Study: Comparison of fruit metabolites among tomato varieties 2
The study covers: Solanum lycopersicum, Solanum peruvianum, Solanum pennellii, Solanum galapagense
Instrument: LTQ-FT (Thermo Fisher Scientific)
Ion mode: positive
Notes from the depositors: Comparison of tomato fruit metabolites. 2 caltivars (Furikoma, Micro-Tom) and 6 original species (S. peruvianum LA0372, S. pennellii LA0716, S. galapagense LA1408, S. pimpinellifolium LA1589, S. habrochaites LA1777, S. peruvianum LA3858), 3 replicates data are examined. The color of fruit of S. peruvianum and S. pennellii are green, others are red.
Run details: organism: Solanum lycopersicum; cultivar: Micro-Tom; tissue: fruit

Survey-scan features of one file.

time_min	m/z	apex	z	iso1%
23.50	457.202	3.9e4	-	-
23.50	377.038	9.4e3	-	-
23.50	811.404	9.4e3	-	-
23.53	521.144	4.2e4	-	-
23.53	538.158	3.7e4	-	-
23.53	381.036	1.9e4	-	-
23.53	457.221	9.8e3	-	-
23.56	361.126	5.6e4	-	-
23.59	1163.791	6.4e4	2	184
23.59	378.032	5.8e4	-	-
23.59	1163.539	2.7e4	-	-
23.61	376.035	5.5e4	-	-
23.61	407.192	2.4e4	-	-
23.61	515.213	1.9e4	-	-
23.61	143.118	1.4e4	-	-
23.61	679.262	1.4e4	-	-
23.61	207.159	8.3e3	-	-
23.64	343.168	3.9e4	-	-
23.64	1163.997	1.2e4	-	-
23.67	703.319	3.5e4	-	-
23.67	693.278	2.7e4	-	-
23.70	541.265	1.1e4	-	-
23.70	379.043	5.9e3	-	-
23.73	610.275	2.3e4	-	-
23.73	294.264	1.1e4	-	-
23.73	324.207	1.0e4	-	-
23.73	376.023	4.1e3	-	-
23.79	551.131	7.2e4	1	31
23.79	568.167	1.5e4	-	-
23.81	381.036	1.8e4	-	-
23.84	811.366	6.8e3	-	-
23.87	376.042	3.3e4	-	-
23.87	810.952	5.4e3	-	-
23.90	610.303	5.0e3	-	-
23.93	543.280	3.3e4	-	-
23.93	810.900	2.3e4	-	-
23.93	812.416	8.2e3	-	-
23.97	457.207	6.2e4	-	-
24.00	142.098	6.3e4	-	-
24.00	613.156	4.0e4	1	33
24.00	810.883	1.1e4	-	-
24.00	1101.662	8.0e3	-	-
24.03	617.317	1.9e4	-	-
24.03	612.208	7.9e3	-	-
24.10	249.206	3.0e4	-	-
24.13	379.039	5.8e4	-	-
24.17	810.900	2.7e4	-	-
24.17	812.418	9.6e3	-	-
24.20	266.233	3.5e4	-	-
24.20	1119.691	7.3e3	-	-
24.23	382.029	1.4e4	-	-
24.26	239.212	3.5e4	-	-
24.26	469.354	2.7e4	-	-
24.29	547.145	1.9e4	-	-
24.29	380.041	9.2e3	-	-
24.29	236.114	7.5e3	-	-
24.32	249.206	3.0e4	-	-
24.32	488.170	1.5e4	-	-
24.32	308.001	1.1e4	-	-
24.32	539.618	1.1e4	-	-
24.36	521.129	4.9e4	1	20
24.36	810.434	1.2e4	1	78
24.39	236.184	4.7e4	-	-
24.39	266.233	3.4e4	-	-
24.39	1009.521	1.6e4	-	-
24.39	269.812	1.0e4	-	-
24.42	142.098	6.8e4	-	-
24.42	379.039	6.3e4	-	-
24.42	1123.644	7.9e3	-	-
24.45	236.184	5.2e4	-	-
24.45	493.301	1.7e4	-	-
24.45	198.185	1.4e4	-	-
24.45	378.046	6.5e3	-	-
24.48	1050.549	6.2e4	-	-
24.48	685.307	2.7e4	-	-
24.48	543.280	2.1e4	-	-
24.48	539.621	1.4e4	-	-
24.48	540.604	1.3e4	-	-
24.52	381.036	2.3e4	-	-
24.55	1120.728	9.3e3	-	-
24.58	810.900	2.8e4	-	-
24.58	143.118	9.1e3	-	-
24.58	546.278	4.7e3	-	-
24.61	266.233	3.6e4	-	-
24.61	1102.732	4.4e3	-	-
24.64	613.155	2.8e4	-	-
24.64	1495.765	1.0e4	-	-
24.64	819.414	6.9e3	-	-
24.64	810.948	5.6e3	-	-
24.64	540.621	5.6e3	-	-
24.68	142.098	5.6e4	-	-
24.74	249.206	2.6e4	-	-
24.74	198.185	1.3e4	-	-
24.77	539.628	1.2e4	-	-
24.77	541.617	6.8e3	-	-
24.81	377.041	6.4e4	-	-
24.81	378.040	3.1e4	-	-
24.84	236.184	5.0e4	-	-
24.84	928.484	2.7e4	-	-
24.84	541.273	7.1e3	-	-
